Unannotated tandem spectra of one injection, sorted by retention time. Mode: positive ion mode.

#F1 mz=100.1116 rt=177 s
(53.0424 35)
(55.0570 999)
(83.0876 711)
(100.1144 502)

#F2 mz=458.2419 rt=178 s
(100.1135 67)
(101.1169 41)
(270.2812 28)
(321.2098 999)
(322.2210 31)
(324.2234 26)
(339.2210 172)
(395.2416 92)
(395.2644 25)
(397.2455 28)
(397.9406 28)
(398.2491 348)
(423.3391 23)
(441.3193 42)
(458.2470 757)

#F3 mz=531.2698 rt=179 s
(119.0852 743)
(133.0638 131)
(195.0388 257)
(235.1518 49)
(263.1247 146)
(279.0855 18)
(307.1242 87)
(337.1226 195)
(337.1964 58)
(379.2693 62)
(379.2878 76)
(397.2061 176)
(411.0412 65)
(411.1857 108)
(427.0154 44)
(445.0164 67)
(469.1855 46)
(531.2688 999)

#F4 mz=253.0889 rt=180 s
(59.0627 403)
(88.9378 25)
(114.9530 34)
(116.9682 733)
(134.9782 55)
(152.9882 23)
(195.0364 999)
(253.0905 83)

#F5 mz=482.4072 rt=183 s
(89.0622 85)
(97.0766 34)
(133.0862 86)
(177.1119 79)
(209.0174 27)
(223.0624 34)
(225.0590 19)
(270.2835 26)
(283.0583 21)
(283.1773 558)
(288.2908 175)
(299.0747 22)
(341.3127 64)
(429.3854 43)
(441.3026 44)
(465.3094 20)
(465.3777 194)
(482.4003 999)

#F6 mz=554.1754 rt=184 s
(73.0475 33)
(207.0319 119)
(223.0625 271)
(225.0403 30)
(265.0194 24)
(266.9987 229)
(281.0515 250)
(285.0107 44)
(297.0803 63)
(299.0607 27)
(341.0160 52)
(355.0704 808)
(371.1014 999)
(445.1223 37)
(519.1342 46)
(537.1462 59)
(554.1736 186)

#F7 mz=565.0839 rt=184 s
(116.9673 53)
(195.0364 289)
(252.9529 20)
(310.9942 33)
(329.0085 134)
(371.0540 999)
(505.2171 33)
(565.0884 71)

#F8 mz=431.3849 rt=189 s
(116.9680 218)
(134.9808 51)
(173.1327 88)
(175.1491 31)
(191.1411 30)
(193.1634 27)
(195.0355 776)
(198.1872 42)
(209.1521 28)
(217.0131 30)
(226.1820 28)
(228.1944 83)
(237.0823 999)
(244.1913 215)
(311.2915 36)
(312.2979 116)
(373.2401 185)
(431.3850 979)

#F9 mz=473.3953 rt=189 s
(59.0627 41)
(88.0759 715)
(100.1112 19)
(116.9681 106)
(134.9757 22)
(173.1306 20)
(195.0358 566)
(201.0460 22)
(214.9472 17)
(228.1924 29)
(237.0810 145)
(244.1915 102)
(279.0222 53)
(279.0942 322)
(279.1484 19)
(293.0118 39)
(315.2708 20)
(473.3946 999)

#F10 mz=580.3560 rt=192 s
(116.9678 108)
(134.9772 46)
(195.0360 999)
(460.2562 24)
(501.9464 20)
(520.2432 21)
(520.2928 36)
(580.3547 278)

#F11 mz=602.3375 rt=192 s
(100.1116 116)
(217.0227 427)
(221.1724 440)
(250.1779 446)
(266.1733 170)
(362.3207 176)
(406.3069 70)
(408.3042 999)
(408.3386 94)
(413.2321 79)
(481.2126 212)
(482.2101 271)
(482.2263 717)
(525.0792 80)
(542.1960 81)
(542.2208 90)
(542.2441 220)
(602.3351 417)

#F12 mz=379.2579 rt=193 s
(71.0882 8)
(100.1091 10)
(149.0224 133)
(195.0365 31)
(195.0454 21)
(214.9573 32)
(217.0199 65)
(256.9639 24)
(279.0925 25)
(280.0933 126)
(338.2001 54)
(379.2601 999)

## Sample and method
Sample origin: Homo sapiens
Sample: method: positive mode QTOF; material: cultured liver cells; strain: Huh-7
Study: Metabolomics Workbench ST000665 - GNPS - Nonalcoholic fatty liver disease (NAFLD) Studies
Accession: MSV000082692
